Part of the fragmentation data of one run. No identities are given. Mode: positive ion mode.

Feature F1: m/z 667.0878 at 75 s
623.030|0.17
622.946|0.07
622.023|1.00
566.754|0.07
547.233|0.04
541.006|0.04
515.219|0.11
510.816|0.06
504.134|0.10
498.921|0.04
492.936|0.08
491.216|0.06
473.266|0.09
470.860|0.05
448.772|0.07
433.947|0.07
422.964|0.08
408.881|0.07
403.955|0.08
342.907|0.05
339.049|0.08
336.112|0.06
298.000|0.11
272.972|0.07
224.873|0.05
158.919|0.09
122.056|0.07

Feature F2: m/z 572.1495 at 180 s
482.875|0.12
475.079|0.11
436.148|0.13
434.157|0.11
431.201|0.11
411.876|0.10
404.203|0.16
382.998|0.12
330.069|0.12
317.215|0.14
277.143|0.11
267.141|0.13
259.150|0.10
243.151|0.11
233.018|0.13
229.156|0.10
190.095|0.12
185.091|0.16
153.058|0.12
152.055|1.00
139.062|0.11
138.051|0.13
136.062|0.13
135.033|0.12
130.116|0.12
129.106|0.18
118.083|0.11
112.053|0.12

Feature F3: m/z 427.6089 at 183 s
396.720|0.08
368.052|0.07
356.733|0.08
345.032|0.08
333.072|0.14
332.079|0.21
328.005|0.10
314.055|0.07
311.203|0.08
251.063|0.08
217.090|0.10
216.085|0.35
211.100|0.07
187.104|0.07
169.067|0.08
165.061|0.08
161.060|0.09
152.056|0.18
148.108|0.08
148.081|0.09
141.034|0.08
137.065|0.15
136.061|1.00
135.029|0.08
129.103|0.11
112.051|0.57
111.046|0.09
110.072|0.07

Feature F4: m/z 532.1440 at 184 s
408.293|0.06
357.208|0.07
353.179|0.06
343.138|0.07
308.142|0.06
302.096|0.12
247.129|0.07
244.129|0.09
233.146|0.09
226.116|0.06
216.144|0.06
216.085|0.14
215.137|0.10
214.097|0.07
202.117|0.06
189.083|0.08
185.091|0.06
183.082|0.06
173.053|0.10
161.063|0.07
159.077|0.06
152.057|0.12
136.062|0.39
127.050|0.16
113.056|0.16
112.051|1.00
101.083|0.06
94.043|0.07

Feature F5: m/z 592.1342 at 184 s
589.301|0.08
562.761|0.08
558.060|0.07
532.074|0.09
510.075|0.13
509.764|0.09
492.067|0.16
412.035|0.19
388.021|0.08
332.072|0.27
311.063|0.09
308.073|0.08
268.136|0.10
226.078|0.08
216.087|0.41
192.074|0.14
189.087|0.13
187.109|0.08
186.074|0.08
161.056|0.08
153.067|0.11
152.055|0.68
146.061|0.08
136.061|1.00
126.068|0.10
112.051|0.73
99.045|0.10
95.023|0.08

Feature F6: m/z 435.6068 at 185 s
433.681|0.05
400.176|0.06
355.087|0.05
352.843|0.05
345.133|0.05
342.163|0.05
330.089|0.05
296.135|0.05
267.082|0.06
246.105|0.06
217.086|0.09
216.085|0.34
215.131|0.05
166.074|0.05
153.054|0.05
152.057|0.27
147.115|0.05
145.049|0.05
143.078|0.06
137.061|0.14
136.061|1.00
129.101|0.06
127.067|0.05
127.051|0.11
126.067|0.14
116.070|0.08
112.052|0.21
95.023|0.05

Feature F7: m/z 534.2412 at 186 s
403.150|0.24
401.200|0.27
309.159|0.17
302.097|0.37
274.100|0.24
273.127|0.30
270.112|0.20
256.099|0.26
254.147|0.24
240.129|0.18
234.099|0.20
233.146|0.50
213.090|0.19
189.086|0.45
187.144|0.28
173.057|0.35
172.084|0.19
167.085|0.17
157.135|0.21
155.080|0.37
152.056|0.42
145.062|0.22
143.114|0.23
136.062|1.00
132.103|0.37
127.086|0.25
127.051|0.31
112.051|0.99

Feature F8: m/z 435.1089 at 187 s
433.290|0.16
418.170|0.12
412.089|0.14
387.219|0.14
383.240|0.14
343.157|0.14
342.712|0.15
332.075|0.14
283.144|0.15
267.096|0.18
251.108|0.13
250.997|0.12
216.084|0.21
215.020|0.14
200.068|0.17
189.084|0.17
180.004|0.14
171.076|0.17
161.059|0.16
155.077|0.12
153.057|0.15
152.055|0.49
144.122|0.16
137.063|0.31
136.061|1.00
127.049|0.40
112.051|0.25
108.046|0.12

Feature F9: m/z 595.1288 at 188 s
513.239|0.15
505.746|0.08
505.031|0.10
492.073|0.12
477.167|0.08
430.792|0.17
396.114|0.08
344.130|0.08
332.069|0.21
329.169|0.09
305.055|0.13
232.083|0.15
225.086|0.08
217.089|0.12
216.085|0.20
205.088|0.09
192.076|0.12
189.083|0.14
161.058|0.14
153.060|0.16
152.056|1.00
137.062|0.13
136.060|0.95
131.081|0.08
126.069|0.12
118.088|0.09
112.052|0.50
101.033|0.09

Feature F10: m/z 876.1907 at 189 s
872.031|0.11
699.104|0.18
652.106|0.13
604.630|0.13
524.037|0.14
492.070|0.11
483.111|0.15
458.991|0.10
457.187|0.10
404.039|0.11
332.084|0.20
318.122|0.13
307.118|0.11
305.046|0.10
254.157|0.13
248.111|0.12
232.080|0.12
225.087|0.13
216.086|0.18
207.072|0.17
197.029|0.11
192.074|0.10
161.059|0.31
152.056|1.00
150.055|0.11
137.072|0.15
136.061|0.41
112.049|0.11

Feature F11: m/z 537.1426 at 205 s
491.925|0.05
394.825|0.05
391.123|0.05
389.095|0.16
373.107|0.05
372.084|0.14
371.079|0.45
355.095|0.08
354.047|0.06
353.168|0.05
331.011|0.05
324.114|0.05
259.045|0.06
258.130|0.05
245.024|0.05
243.046|0.06
241.038|0.30
224.031|0.05
223.025|1.00
206.050|0.05
206.019|0.09
205.016|0.54
179.040|0.05
175.049|0.06
159.009|0.05
148.045|0.06
138.056|0.06
135.029|0.06

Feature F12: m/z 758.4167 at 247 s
666.860|0.11
665.396|0.21
665.364|0.11
656.245|0.11
609.327|0.11
508.993|0.16
500.298|0.14
480.014|0.10
443.243|0.10
401.236|0.26
389.162|0.12
385.110|0.11
378.162|0.13
355.063|0.11
330.180|0.11
297.098|0.17
288.154|0.50
228.164|0.10
215.114|0.12
205.093|0.13
203.153|0.11
189.115|0.13
188.113|0.16
187.106|1.00
177.085|0.13
173.090|0.14
136.067|0.14
112.075|0.11

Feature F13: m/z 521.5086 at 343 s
507.499|0.12
498.490|0.12
490.022|0.10
480.480|0.14
451.492|0.13
450.163|0.11
433.955|0.16
431.044|0.11
422.204|0.11
414.115|0.12
371.876|0.13
362.327|0.10
345.839|0.12
339.287|1.00
337.107|0.12
333.210|0.13
325.232|0.11
311.246|0.10
311.211|0.11
303.230|0.14
297.170|0.11
293.211|0.11
292.279|0.12
289.171|0.14
227.054|0.11
184.070|0.17
142.950|0.14
108.054|0.12

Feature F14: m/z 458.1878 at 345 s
360.246|0.11
355.214|0.21
353.194|0.09
345.078|0.08
338.208|0.44
337.202|1.00
335.203|0.14
335.178|0.08
320.197|0.37
319.193|0.95
317.158|0.09
233.102|0.08
216.951|0.08
209.106|0.08
192.879|0.07
167.137|0.09
165.159|0.07
165.085|0.08
160.109|0.08
138.924|0.08
136.069|0.09
133.073|0.08
130.052|0.09
129.052|0.08
119.088|0.30
107.085|0.08
105.068|0.08
59.925|0.08

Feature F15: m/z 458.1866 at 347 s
442.205|0.04
356.218|0.04
355.215|0.09
351.217|0.05
346.220|0.04
341.737|0.05
340.228|0.05
338.210|0.16
337.204|1.00
332.992|0.04
322.222|0.05
320.196|0.15
319.192|0.58
318.984|0.04
318.296|0.04
303.211|0.04
299.057|0.04
277.156|0.05
265.117|0.05
244.260|0.05
161.137|0.04
147.115|0.04
143.990|0.05
132.098|0.05
130.088|0.04
120.092|0.05
119.085|0.05
111.117|0.04

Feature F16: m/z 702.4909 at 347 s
647.206|0.03
586.906|0.03
554.544|0.03
552.406|0.03
447.332|0.03
439.165|0.03
438.334|0.04
438.180|0.05
426.963|0.03
377.046|0.03
365.247|0.03
356.069|0.03
347.186|0.03
325.274|0.03
304.292|0.03
304.236|0.03
303.230|0.05
289.292|0.20
288.288|1.00
287.272|0.03
286.273|0.12
278.856|0.03
209.158|0.03
188.037|0.03
185.073|0.03
184.072|0.38
140.140|0.03
102.056|0.03

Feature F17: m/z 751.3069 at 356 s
493.187|0.05
454.178|0.05
440.802|0.04
439.530|0.05
439.200|0.09
438.193|0.35
437.276|0.07
437.193|1.00
424.167|0.04
424.109|0.05
392.077|0.05
386.902|0.04
362.274|0.04
361.276|0.04
353.351|0.05
344.816|0.05
338.291|0.05
338.119|0.04
337.100|0.14
336.783|0.05
334.169|0.06
269.110|0.04
242.154|0.04
213.043|0.05
184.073|0.05
172.089|0.05
136.073|0.05
133.062|0.04

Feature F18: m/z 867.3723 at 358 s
770.576|0.02
758.763|0.02
694.099|0.02
638.050|0.02
604.811|0.02
603.541|0.02
581.103|0.02
547.289|0.02
456.169|0.03
455.167|0.10
454.168|0.26
453.266|0.02
453.227|0.02
453.167|1.00
452.781|0.02
451.319|0.02
438.276|0.02
438.198|0.02
437.191|0.07
361.756|0.01
313.278|0.03
312.277|0.02
311.249|0.02
282.183|0.01
281.125|0.02
229.159|0.01
203.215|0.01
203.088|0.02

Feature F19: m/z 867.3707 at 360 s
766.382|0.04
605.623|0.05
604.528|0.04
594.991|0.04
581.242|0.04
535.476|0.04
478.135|0.04
474.122|0.04
456.190|0.04
455.171|0.19
454.172|0.36
453.789|0.04
453.704|0.06
453.245|0.07
453.165|1.00
439.205|0.05
438.189|0.10
437.282|0.04
437.189|0.08
436.825|0.04
415.212|0.05
353.269|0.05
350.134|0.04
340.291|0.04
332.325|0.04
329.198|0.04
323.213|0.04
313.273|0.04

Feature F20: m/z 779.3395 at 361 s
776.403|0.09
607.111|0.12
576.120|0.12
560.769|0.09
551.543|0.11
516.081|0.11
507.671|0.09
459.208|0.10
439.198|0.10
438.197|0.35
437.194|1.00
411.167|0.09
410.301|0.10
399.167|0.09
393.149|0.14
367.357|0.12
367.240|0.09
365.129|0.32
357.090|0.09
338.105|0.13
313.263|0.14
277.173|0.10
276.131|0.11
275.026|0.10
212.101|0.09
185.078|0.10
184.075|0.09
153.062|0.10

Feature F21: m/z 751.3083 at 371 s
619.216|0.02
586.945|0.02
523.009|0.02
517.129|0.02
487.320|0.02
439.192|0.05
438.197|0.34
437.280|0.02
437.193|1.00
416.193|0.02
382.271|0.02
379.207|0.02
366.152|0.02
359.259|0.02
339.173|0.02
339.113|0.02
338.105|0.09
337.164|0.02
337.103|0.31
335.211|0.02
318.793|0.02
299.285|0.02
293.075|0.02
244.123|0.02
184.070|0.04
177.106|0.02
162.120|0.02
125.135|0.02

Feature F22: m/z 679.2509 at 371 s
646.403|0.03
617.491|0.03
603.077|0.03
598.055|0.03
536.477|0.03
475.222|0.03
439.301|0.03
405.183|0.04
372.271|0.03
366.315|0.03
366.139|0.16
365.134|1.00
364.178|0.04
362.199|0.03
339.299|0.03
339.148|0.03
338.108|0.14
337.269|0.03
337.107|0.58
335.209|0.03
291.230|0.04
240.083|0.03
227.042|0.03
221.141|0.03
184.071|0.09
181.158|0.04
143.112|0.03
121.068|0.03

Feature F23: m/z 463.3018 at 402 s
463.301|1.00
461.283|0.31
367.157|0.18
367.088|0.12
366.140|0.27
365.141|0.27
355.219|0.11
345.263|0.12
310.174|0.13
305.966|0.14
302.941|0.14
301.963|0.13
301.176|0.11
300.135|0.12
296.249|0.12
293.206|0.13
292.295|0.24
223.120|0.13
194.160|0.11
189.129|0.15
184.068|0.11
168.907|0.11
164.919|0.14
155.006|0.12
121.088|0.13
121.064|0.12
119.055|0.16
109.098|0.11

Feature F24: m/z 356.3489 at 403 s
356.349|1.00
339.349|0.14
338.346|0.12
310.314|0.13
298.154|0.13
295.195|0.13
285.206|0.13
275.128|0.13
258.127|0.13
256.237|0.12
253.109|0.14
252.998|0.12
236.142|0.12
210.970|0.14
201.110|0.13
195.158|0.12
192.957|0.12
189.121|0.13
185.132|0.13
185.078|0.16
184.076|0.13
136.111|0.13
128.069|0.13
122.094|0.13
107.088|0.12
106.085|0.36
105.071|0.12
105.032|0.13

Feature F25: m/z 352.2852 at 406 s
337.232|0.06
318.658|0.06
315.200|0.06
313.206|0.06
307.166|0.06
295.182|0.07
294.237|0.08
285.179|0.08
281.138|0.06
267.248|0.06
265.271|0.06
264.265|0.19
256.272|0.07
221.079|0.06
220.170|0.06
205.121|0.08
185.081|0.09
184.072|1.00
183.130|0.09
169.163|0.07
162.133|0.09
152.109|0.07
149.128|0.08
142.051|0.06
137.135|0.07
137.023|0.06
125.055|0.07
124.998|0.10

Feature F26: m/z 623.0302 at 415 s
623.031|1.00
605.311|0.34
558.025|0.24
550.293|0.21
540.001|0.48
478.299|0.19
477.985|0.42
461.253|0.33
455.980|0.21
450.188|0.18
444.286|0.21
443.250|0.26
441.742|0.20
366.128|0.26
365.135|0.68
358.185|0.22
341.301|0.41
325.214|0.23
321.238|0.39
284.009|0.18
283.266|0.22
283.017|0.38
264.268|0.30
221.118|0.21
204.092|0.28
157.110|0.18
151.077|0.22
116.053|0.20

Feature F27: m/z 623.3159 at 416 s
623.309|0.51
588.295|0.30
558.021|0.42
540.007|0.85
478.979|0.37
477.989|0.64
476.993|0.30
462.213|0.30
461.253|0.33
443.252|0.37
365.131|0.44
364.279|0.30
357.060|0.39
341.302|0.76
334.944|0.38
331.218|0.30
323.195|0.39
322.238|0.51
321.235|0.65
312.324|0.29
312.243|0.29
288.928|0.29
283.019|1.00
265.267|0.37
265.009|0.31
203.056|0.35
184.071|0.32
104.105|0.30

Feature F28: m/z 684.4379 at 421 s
684.432|1.00
525.330|0.18
469.842|0.15
430.170|0.17
420.184|0.20
404.351|0.15
403.312|0.18
387.239|0.15
385.172|0.16
380.730|0.18
369.147|0.19
366.144|0.17
353.090|0.16
347.205|0.16
341.320|0.22
335.216|0.21
320.250|0.18
304.892|0.20
302.142|0.19
301.148|0.15
290.298|0.19
286.305|0.18
282.286|0.25
179.104|0.15
138.054|0.16
134.089|0.15
133.086|0.25
123.040|0.20

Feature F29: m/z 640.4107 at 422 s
640.411|1.00
637.302|0.21
583.224|0.21
581.244|0.27
416.342|0.26
377.258|0.20
365.261|0.20
365.193|0.33
365.137|0.25
364.280|0.24
364.157|0.20
341.204|0.19
338.039|0.19
337.276|0.19
337.020|0.19
329.072|0.21
321.238|0.29
318.850|0.19
309.128|0.19
301.141|0.54
297.081|0.19
273.261|0.23
209.057|0.20
195.189|0.19
184.075|0.32
156.008|0.19
133.082|0.21
132.100|0.18

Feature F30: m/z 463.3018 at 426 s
463.303|1.00
448.322|0.05
434.215|0.03
341.303|0.04
337.188|0.04
337.158|0.07
323.231|0.04
312.322|0.05
294.313|0.20
292.164|0.03
285.149|0.03
280.189|0.03
211.097|0.03
207.145|0.03
199.095|0.05
194.099|0.04
187.073|0.03
186.085|0.03
184.076|0.03
170.090|0.03
165.110|0.03
156.095|0.03
156.071|0.04
142.058|0.04
114.108|0.03
111.058|0.04
107.093|0.04
105.109|0.06

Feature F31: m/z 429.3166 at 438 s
429.315|1.00
410.305|0.19
359.187|0.12
354.309|0.24
340.279|0.10
332.684|0.10
325.335|0.16
324.326|0.10
323.195|0.08
321.229|0.08
315.048|0.10
282.313|0.09
240.102|0.10
236.245|0.10
228.098|0.08
194.994|0.12
180.958|0.08
174.148|0.08
173.129|0.08
169.090|0.09
168.078|0.08
161.104|0.11
146.133|0.09
145.135|0.08
143.104|0.18
126.091|0.08
121.083|0.10
103.125|0.09

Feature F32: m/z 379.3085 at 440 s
379.309|1.00
377.212|0.09
360.196|0.10
359.189|0.10
356.230|0.12
344.233|0.09
323.220|0.10
311.186|0.14
302.277|0.12
289.174|0.11
263.195|0.10
209.040|0.11
196.128|0.09
195.118|0.09
193.050|0.11
182.082|0.09
179.969|0.10
168.861|0.09
166.929|0.11
163.088|0.09
147.072|0.12
145.102|0.12
140.145|0.10
137.121|0.10
136.115|0.14
133.062|0.10
117.036|0.10
111.117|0.13

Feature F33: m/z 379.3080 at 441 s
379.310|1.00
377.216|0.10
373.220|0.11
349.171|0.10
339.225|0.12
338.335|0.12
337.257|0.13
336.178|0.10
331.159|0.12
325.206|0.13
321.942|0.10
321.211|0.15
319.244|0.11
313.269|0.11
313.209|0.10
289.168|0.12
277.206|0.13
228.116|0.13
215.047|0.12
198.113|0.12
195.122|0.13
195.083|0.12
193.064|0.10
184.907|0.15
183.081|0.12
182.081|0.19
121.103|0.14
98.918|0.11

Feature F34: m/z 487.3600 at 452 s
487.359|1.00
484.462|0.08
447.110|0.07
445.262|0.07
430.223|0.07
380.287|0.08
370.214|0.07
362.357|0.06
359.189|0.08
358.075|0.06
341.303|0.07
319.190|0.11
313.178|0.07
303.228|0.07
297.156|0.08
296.057|0.08
274.228|0.08
261.074|0.07
257.230|0.07
254.277|0.07
227.267|0.09
217.156|0.08
210.096|0.07
199.025|0.08
157.105|0.07
147.016|0.08
140.138|0.07
123.084|0.09

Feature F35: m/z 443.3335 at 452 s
443.333|1.00
424.322|0.06
395.220|0.05
394.304|0.05
381.245|0.06
377.223|0.05
368.391|0.05
359.178|0.06
344.288|0.07
334.274|0.05
295.045|0.05
253.162|0.06
252.139|0.05
251.965|0.05
207.107|0.05
205.198|0.05
203.020|0.07
185.150|0.11
184.078|0.06
182.093|0.05
180.132|0.06
159.119|0.05
153.109|0.06
148.055|0.05
121.986|0.06
113.110|0.05
113.057|0.05
111.115|0.05

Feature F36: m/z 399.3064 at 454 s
399.305|1.00
384.345|0.15
382.393|0.14
380.388|0.21
377.212|0.15
359.191|0.14
352.348|0.13
338.205|0.24
337.205|0.41
314.206|0.14
313.135|0.15
298.295|0.20
284.286|0.16
282.284|0.16
278.286|0.16
275.138|0.14
252.016|0.14
219.141|0.20
215.079|0.14
201.166|0.13
193.197|0.16
191.108|0.13
167.101|0.16
153.057|0.13
125.059|0.15
125.001|0.13
121.065|0.20
105.071|0.13

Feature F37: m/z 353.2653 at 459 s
309.089|0.05
308.293|0.05
305.152|0.06
293.303|0.05
282.279|0.05
271.156|0.05
264.266|0.30
257.262|0.05
256.265|0.07
253.979|0.05
186.185|0.05
186.069|0.05
184.072|1.00
183.109|0.06
177.161|0.06
165.092|0.06
157.012|0.05
147.116|0.05
143.047|0.05
131.017|0.05
130.127|0.07
125.000|0.27
123.119|0.06
122.105|0.05
111.044|0.06
109.100|0.09
93.068|0.05
83.931|0.07

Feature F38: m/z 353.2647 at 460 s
351.213|0.07
331.210|0.15
302.246|0.10
296.211|0.08
286.170|0.08
269.140|0.07
268.169|0.08
265.268|0.14
265.111|0.07
264.265|0.69
206.042|0.09
199.222|0.08
185.129|0.09
184.072|1.00
168.143|0.09
166.164|0.08
155.100|0.07
155.051|0.10
154.171|0.08
152.073|0.09
135.115|0.10
125.000|0.22
111.080|0.09
109.110|0.16
105.068|0.09
104.107|0.08
98.984|0.12
94.068|0.07

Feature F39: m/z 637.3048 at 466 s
637.309|0.44
634.464|0.11
584.248|0.13
583.241|0.13
582.250|0.29
581.245|1.00
580.744|0.14
526.176|0.17
525.177|0.46
473.300|0.12
469.132|0.18
430.846|0.12
428.271|0.11
425.339|0.15
421.339|0.12
394.085|0.26
393.084|0.18
371.270|0.12
353.258|0.13
337.023|0.26
318.921|0.11
311.258|0.12
304.279|0.12
303.160|0.12
284.686|0.14
252.171|0.13
214.182|0.13
184.072|0.47

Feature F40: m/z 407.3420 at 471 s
407.341|1.00
405.251|0.04
367.419|0.04
349.297|0.04
347.305|0.06
338.163|0.06
337.199|0.05
321.232|0.05
319.180|0.05
313.199|0.05
264.263|0.04
240.160|0.05
229.071|0.04
208.142|0.04
197.981|0.05
195.089|0.04
189.167|0.04
184.073|0.08
183.117|0.04
175.086|0.05
154.038|0.04
151.028|0.05
147.115|0.04
145.104|0.05
136.933|0.04
135.078|0.04
121.061|0.04
105.073|0.05

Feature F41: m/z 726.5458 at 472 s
723.506|0.14
667.484|0.29
666.483|0.47
585.523|0.34
577.557|0.17
565.269|0.14
542.496|0.17
478.374|0.16
427.255|0.13
416.302|0.13
390.292|0.13
377.266|0.16
374.297|0.17
339.285|0.28
338.282|0.14
337.271|0.63
325.267|0.14
313.269|0.14
294.278|0.14
269.234|0.14
266.209|0.16
264.267|0.20
251.067|0.13
249.121|0.14
184.073|1.00
164.011|0.13
121.105|0.14
112.121|0.20

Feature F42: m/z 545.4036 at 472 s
545.398|1.00
525.330|0.08
503.311|0.11
456.299|0.08
405.138|0.08
399.393|0.09
395.252|0.08
388.186|0.10
385.157|0.08
373.084|0.08
286.299|0.08
283.266|0.10
283.085|0.08
279.036|0.08
263.124|0.08
259.202|0.08
258.287|0.07
251.114|0.08
249.162|0.08
210.105|0.08
203.108|0.11
184.014|0.08
136.110|0.10
135.080|0.14
133.059|0.11
119.084|0.17
115.070|0.10
105.071|0.08

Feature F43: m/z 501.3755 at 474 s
501.376|1.00
499.473|0.09
462.793|0.08
453.407|0.10
395.260|0.11
371.270|0.17
370.355|0.08
353.258|0.07
340.265|0.07
329.710|0.10
305.156|0.09
285.176|0.09
256.259|0.07
254.285|0.29
244.259|0.08
236.122|0.16
215.132|0.12
199.051|0.09
184.072|0.08
171.019|0.08
165.069|0.08
163.147|0.08
160.038|0.09
141.123|0.08
136.120|0.08
129.106|0.07
117.070|0.08
107.050|0.09

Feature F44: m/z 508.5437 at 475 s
508.544|1.00
469.790|0.11
447.275|0.10
417.219|0.12
393.188|0.10
387.239|0.11
372.171|0.09
369.344|0.14
341.182|0.11
299.192|0.11
294.175|0.12
286.305|0.10
264.261|0.15
256.266|0.19
254.093|0.11
253.156|0.13
248.131|0.13
241.107|0.10
240.099|0.12
215.201|0.12
213.191|0.10
205.187|0.11
184.076|0.17
172.089|0.10
153.114|0.10
147.118|0.10
140.145|0.10
104.109|0.15

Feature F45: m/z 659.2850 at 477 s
659.283|1.00
520.503|0.14
505.845|0.12
502.495|0.21
483.247|0.12
471.229|0.13
434.182|0.11
427.284|0.14
423.308|0.11
378.305|0.15
353.269|0.22
351.981|0.12
350.290|0.13
347.260|0.11
327.235|0.28
325.212|0.12
323.185|0.26
322.213|0.13
286.309|0.12
278.256|0.12
267.120|0.19
264.265|0.21
220.137|0.14
185.099|0.13
164.924|0.13
149.065|0.12
144.067|0.14
126.055|0.13

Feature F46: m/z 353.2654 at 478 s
339.224|0.09
308.300|0.11
296.291|0.17
283.148|0.09
278.116|0.10
265.159|0.11
264.268|0.47
229.192|0.09
223.043|0.18
215.099|0.10
191.177|0.13
189.107|0.09
185.076|0.24
184.071|1.00
177.168|0.12
166.058|0.09
165.133|0.09
161.131|0.09
150.111|0.13
139.008|0.09
135.112|0.11
130.999|0.10
125.001|0.15
117.068|0.09
109.102|0.09
108.089|0.11
102.090|0.09
97.066|0.09

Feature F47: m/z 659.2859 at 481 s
659.284|1.00
657.387|0.12
602.325|0.13
521.510|0.17
520.511|0.19
478.026|0.17
471.257|0.21
430.198|0.12
379.257|0.13
376.324|0.13
365.201|0.13
361.212|0.13
355.244|0.14
337.205|0.17
324.191|0.27
323.182|0.32
322.988|0.12
319.188|0.16
305.246|0.12
291.195|0.13
265.159|0.12
264.296|0.14
264.271|0.41
256.145|0.13
184.081|0.17
163.106|0.14
130.100|0.17
126.053|0.31

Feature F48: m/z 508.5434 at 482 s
508.542|1.00
506.448|0.10
447.274|0.12
400.952|0.10
398.321|0.10
369.329|0.14
336.411|0.10
321.222|0.10
287.308|0.09
284.298|0.11
282.316|0.09
264.286|0.12
264.264|0.18
256.257|0.10
237.028|0.10
215.023|0.09
204.038|0.10
203.105|0.10
193.154|0.10
131.088|0.10
115.072|0.10
113.053|0.10
111.054|0.13
109.102|0.10
104.108|0.11
104.014|0.10
97.106|0.13
95.087|0.10

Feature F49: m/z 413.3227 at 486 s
413.322|1.00
394.360|0.09
378.197|0.09
372.781|0.12
320.213|0.12
315.239|0.10
314.202|0.10
311.190|0.10
273.292|0.09
265.270|0.09
257.154|0.10
254.280|0.19
232.048|0.10
227.195|0.10
218.130|0.11
198.965|0.10
184.073|0.15
169.140|0.10
164.054|0.10
162.943|0.09
155.113|0.09
153.052|0.12
147.113|0.10
137.135|0.11
135.120|0.09
130.032|0.09
121.099|0.20
91.056|0.09

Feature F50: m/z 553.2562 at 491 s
553.255|1.00
551.349|0.06
550.460|0.05
535.374|0.04
508.544|0.04
479.213|0.04
419.180|0.06
410.377|0.05
409.361|0.07
371.163|0.05
369.170|0.04
341.131|0.05
337.205|0.07
321.196|0.05
308.307|0.05
304.136|0.04
295.192|0.04
286.313|0.08
275.256|0.04
259.125|0.05
257.125|0.05
254.196|0.04
253.118|0.05
239.068|0.05
184.972|0.04
156.152|0.04
154.124|0.04
119.083|0.07

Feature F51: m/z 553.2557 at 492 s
553.256|1.00
551.510|0.05
551.360|0.06
551.281|0.05
550.411|0.05
491.391|0.05
485.281|0.05
480.319|0.05
478.323|0.14
474.338|0.06
461.302|0.05
419.187|0.07
319.198|0.05
299.288|0.05
286.310|0.10
264.121|0.06
204.095|0.06
203.102|0.05
184.072|0.09
177.167|0.06
175.149|0.05
157.097|0.05
155.013|0.05
138.049|0.07
126.053|0.05
120.086|0.05
119.088|0.05
115.079|0.05

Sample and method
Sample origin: Homo sapiens
Mass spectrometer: maXis
Clinical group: cystic fibrosis
Material: cystic fibrosis sputum
Treatment: culture in medium at set pH
Dose: pH 7
Data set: WinCF pH Experiment Dec 2015
